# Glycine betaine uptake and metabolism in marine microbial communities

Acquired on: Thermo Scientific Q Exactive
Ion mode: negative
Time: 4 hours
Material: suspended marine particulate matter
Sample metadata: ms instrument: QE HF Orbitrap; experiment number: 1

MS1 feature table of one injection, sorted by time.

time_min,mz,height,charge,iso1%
16.87,189.0777,3.0e5,-,-
16.87,124.0506,2.9e5,-,-
16.87,108.0192,2.8e5,-,-
16.87,99.0188,2.3e5,-,-
16.87,166.0535,1.2e5,-,-
16.88,96.9686,3.4e5,-,-
16.92,245.9139,1.7e5,-,-
16.92,198.9556,1.5e5,-,-
16.92,117.0183,1.2e5,-,-
16.92,112.9980,8.4e4,-,-
16.93,280.9058,1.5e5,-,-
16.95,61.0030,4.8e5,-,-
16.95,114.0186,1.5e5,-,-
16.95,80.0106,1.5e5,-,-
16.96,129.0911,1.4e5,-,-
16.96,200.0938,1.0e5,-,-
16.98,136.0505,5.5e5,-,-
16.98,122.0349,3.9e5,-,-
16.98,150.0664,3.3e5,-,-
16.98,61.9982,2.1e5,-,-
16.98,60.9668,1.8e5,-,-
16.98,121.0396,1.5e5,-,-
16.98,203.9286,1.3e5,-,-
17.02,63.9995,1.5e5,-,-
17.02,116.9333,9.8e4,-,-
17.06,61.0170,2.7e5,-,-
17.06,88.0028,1.3e5,-,-
17.07,222.9298,1.5e5,-,-
17.07,232.9238,1.4e5,-,-
17.09,207.9530,1.1e5,-,-
17.13,138.0187,1.3e5,-,-
17.15,238.9486,1.9e5,-,-
17.15,265.9104,1.2e5,-,-
17.15,150.9585,9.3e4,-,-
17.18,114.9352,2.0e5,-,-
17.18,125.0346,1.9e5,-,-
17.18,138.0663,1.4e5,-,-
17.20,61.0063,1.4e5,-,-
17.21,184.9374,1.3e5,-,-
17.23,118.0399,5.7e5,-,-
17.23,122.0349,5.3e5,-,-
17.23,148.0507,5.0e5,-,-
17.23,131.0353,4.8e5,-,-
17.23,119.0241,1.5e5,-,-
17.23,114.0185,1.1e5,-,-
17.26,256.9468,1.9e5,-,-
17.29,101.0233,1.6e5,-,-
17.29,63.9994,1.6e5,-,-
17.29,165.0186,1.1e5,-,-
17.32,94.9630,7.7e4,-,-
17.35,90.0086,1.6e5,-,-
17.35,202.0732,1.0e5,-,-
17.37,88.0028,1.2e5,-,-
17.37,129.0547,8.4e4,-,-
17.38,80.9155,9.2e4,-,-
17.40,190.9743,3.6e5,-,-
17.40,92.0494,2.0e5,-,-
17.40,203.9284,1.1e5,-,-
17.41,227.9980,1.9e5,-,-
17.43,256.9467,1.3e5,-,-
17.44,60.9780,2.4e5,-,-
17.44,339.9044,1.5e5,-,-
17.47,214.9334,1.7e5,-,-
17.49,125.0346,2.0e5,-,-
17.49,112.9845,1.5e5,-,-
17.49,80.0105,1.4e5,-,-
17.49,173.0826,1.3e5,-,-
17.49,274.9094,1.3e5,-,-
17.51,148.0507,6.5e5,-,-
17.51,118.0400,6.4e5,-,-
17.51,122.0349,6.0e5,-,-
17.51,130.0400,5.9e5,-,-
17.51,82.0286,5.7e5,-,-
17.51,121.0509,5.5e5,-,-
17.51,68.0130,5.3e5,-,-
17.51,134.0350,4.9e5,-,-
17.51,92.0242,4.7e5,-,-
17.51,133.0509,4.6e5,-,-
17.51,66.0086,4.4e5,-,-
17.51,107.0240,4.3e5,-,-
17.51,81.0446,4.3e5,-,-
17.51,171.0668,4.2e5,-,-
17.51,159.0669,4.0e5,-,-
17.51,123.0554,4.0e5,-,-
17.51,162.0666,2.6e5,-,-
17.51,99.0188,2.5e5,-,-
17.51,110.0348,2.4e5,-,-
17.51,189.0776,2.3e5,-,-
17.51,149.0460,2.3e5,-,-
17.51,111.0189,1.9e5,-,-
17.51,144.0557,1.8e5,-,-
17.51,187.0619,1.8e5,-,-
17.51,113.0345,1.4e5,-,-
17.51,173.0461,1.4e5,-,-
17.51,119.0240,1.3e5,-,-
17.51,96.0080,9.9e4,-,-
17.52,89.0232,1.2e5,-,-
17.55,135.9442,4.2e5,-,-
17.58,60.9566,3.3e5,-,-
17.60,100.0393,1.3e5,-,-
17.61,208.9496,1.2e5,-,-
17.61,165.0186,1.1e5,-,-
17.63,60.9669,1.9e5,-,-
17.63,146.0238,1.1e5,-,-
17.65,61.0272,2.7e5,-,-
17.66,87.0188,1.2e5,-,-
17.68,101.0233,1.7e5,-,-
17.68,112.9845,1.3e5,-,-
17.68,116.9334,9.7e4,-,-
17.71,207.9529,1.0e5,-,-
17.74,222.9298,1.5e5,-,-
17.74,113.0346,1.1e5,-,-
17.77,118.0400,6.5e5,-,-
17.77,120.0556,6.2e5,-,-
17.77,157.0512,6.1e5,-,-
17.77,92.0242,5.7e5,-,-
17.77,171.0669,5.7e5,-,-
17.77,108.0192,5.0e5,-,-
17.77,150.0664,5.0e5,-,-
17.77,66.0086,4.8e5,-,-
17.77,175.0618,4.8e5,-,-
17.77,133.0510,4.7e5,-,-
17.77,186.0781,3.7e5,-,-
17.77,147.0667,3.7e5,-,-
17.77,124.0506,3.6e5,-,-
17.77,189.0776,3.5e5,-,-
17.77,172.0622,3.1e5,-,-
17.77,177.0775,3.0e5,-,-
17.77,202.0731,2.9e5,-,-
17.77,160.0509,2.8e5,-,-
17.77,137.0346,2.4e5,-,-
17.77,149.0460,2.2e5,-,-
17.77,190.0730,2.1e5,-,-
17.79,174.9737,1.3e5,-,-
17.80,80.0105,1.2e5,-,-
17.82,94.9919,4.0e5,-,-
17.83,148.9610,5.5e5,-,-
17.83,227.9933,2.1e5,-,-
17.85,98.9657,2.2e5,-,-
17.85,112.9982,9.0e4,-,-
17.86,130.0401,6.2e5,-,-
17.86,118.0400,6.0e5,-,-
17.86,105.0447,5.6e5,-,-
17.86,61.0170,2.8e5,-,-
17.86,144.0559,2.5e5,-,-
17.86,146.0351,2.2e5,-,-
17.86,201.0779,1.4e5,-,-
17.86,171.1385,1.3e5,-,-
17.86,165.0187,1.2e5,-,-
17.88,117.0183,1.3e5,-,-
17.88,149.9619,1.2e5,-,-
17.94,191.9752,1.6e5,-,-
17.96,339.9048,1.2e5,-,-
17.97,148.0507,6.2e5,-,-
17.97,82.0286,5.9e5,-,-
17.97,66.0085,5.9e5,-,-
17.97,95.0240,4.5e5,-,-
17.97,82.0399,3.9e5,-,-
17.97,97.0396,3.4e5,-,-
17.97,111.0553,3.3e5,-,-
17.97,111.0189,2.2e5,-,-
17.97,114.0185,2.1e5,-,-
17.97,105.9348,1.9e5,-,-
17.97,137.0348,1.7e5,-,-
17.97,253.9027,1.4e5,-,-
17.97,173.0826,1.3e5,-,-
17.97,138.0188,1.2e5,-,-
17.99,280.9058,1.8e5,-,-
18.00,61.0035,3.7e5,-,-
18.00,144.0559,1.3e5,-,-
18.00,146.0238,9.7e4,-,-
18.02,274.9095,1.3e5,-,-
18.02,150.9585,9.7e4,-,-
18.03,61.0270,3.1e5,-,-
18.03,152.0457,1.8e5,-,-
18.05,188.9538,1.9e5,-,-
18.05,117.0183,1.1e5,-,-
18.05,109.9409,1.1e5,-,-
18.07,129.0912,9.9e4,-,-
18.11,61.9981,2.7e5,-,-
18.11,112.9845,1.3e5,-,-
18.14,136.0506,6.1e5,-,-
18.14,122.0349,5.9e5,-,-
18.14,92.0242,5.9e5,-,-
18.14,150.0664,4.1e5,-,-
18.14,107.0240,3.6e5,-,-
18.14,105.0447,3.6e5,-,-
18.14,162.0665,3.5e5,-,-
18.14,175.0618,3.0e5,-,-
18.14,108.0192,2.9e5,-,-
18.14,121.0396,2.9e5,-,-
18.14,111.0553,2.4e5,-,-
18.14,198.0780,2.3e5,-,-
18.14,166.0615,2.2e5,-,-
18.14,125.0346,2.2e5,-,-
18.14,149.0460,2.1e5,-,-
18.14,97.0396,2.1e5,-,-
18.14,177.0774,2.0e5,-,-
18.14,202.0730,1.8e5,-,-
18.14,190.0730,1.6e5,-,-
